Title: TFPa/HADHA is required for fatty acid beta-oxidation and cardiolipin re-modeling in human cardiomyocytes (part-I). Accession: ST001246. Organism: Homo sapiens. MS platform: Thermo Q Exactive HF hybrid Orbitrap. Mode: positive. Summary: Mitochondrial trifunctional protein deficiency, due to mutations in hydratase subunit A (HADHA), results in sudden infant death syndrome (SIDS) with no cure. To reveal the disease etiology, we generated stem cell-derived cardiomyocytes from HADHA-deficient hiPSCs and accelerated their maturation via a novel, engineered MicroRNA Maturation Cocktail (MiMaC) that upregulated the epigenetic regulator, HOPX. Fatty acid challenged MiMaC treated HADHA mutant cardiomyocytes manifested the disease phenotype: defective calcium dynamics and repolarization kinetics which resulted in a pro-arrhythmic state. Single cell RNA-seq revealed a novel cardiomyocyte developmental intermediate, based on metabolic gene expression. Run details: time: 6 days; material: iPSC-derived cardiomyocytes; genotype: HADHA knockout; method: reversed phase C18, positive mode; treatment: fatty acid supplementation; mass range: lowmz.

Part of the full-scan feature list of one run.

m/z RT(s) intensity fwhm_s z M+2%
544.3397 62 2.5e5 3 - -
383.3630 62 2.3e6 3 1 -
340.2957 62 1.4e6 4 1 -
279.2317 62 1.0e6 3 1 -
206.1150 62 6.0e5 3 1 -
520.3394 62 5.9e5 2 1 -
369.3473 62 2.9e5 3 - -
397.3786 62 7.4e5 3 1 -
355.3060 62 3.4e5 3 1 -
334.2140 62 2.9e5 4 - -
613.4913 62 2.4e5 3 1 -
502.2929 63 2.1e5 3 - -
146.9802 63 2.2e5 12 - -
278.8932 63 2.0e5 7 - -
301.1407 64 1.7e6 7 1 -
318.3000 64 3.6e5 3 - -
236.1674 64 3.4e5 27 - -
166.0975 65 5.2e5 107 - -
322.2714 65 2.1e5 2 - -
313.1431 65 4.8e5 2 - -
483.3786 65 4.7e5 3 1 -
358.2009 65 4.0e5 2 - -
448.3410 66 4.3e5 3 1 -
198.1766 66 2.5e5 15 - -
307.2166 67 2.9e5 3 - -
526.3050 67 1.9e5 4 - -
318.2401 67 2.4e6 3 - -
464.3341 67 2.2e6 4 1 -
383.3629 67 1.4e6 3 - -
397.3784 67 6.8e5 2 - -
279.2316 67 5.6e5 3 - -
522.2939 67 4.4e5 3 - -
371.2478 67 3.0e5 2 - -
210.1487 67 2.7e5 3 - -
369.3471 67 2.3e5 2 - -
516.2755 67 2.1e5 3 - -
532.3214 67 1.9e5 3 - -
268.1937 67 1.8e6 3 - -
520.3397 67 3.8e5 3 - -
184.0996 67 3.8e5 2 - -
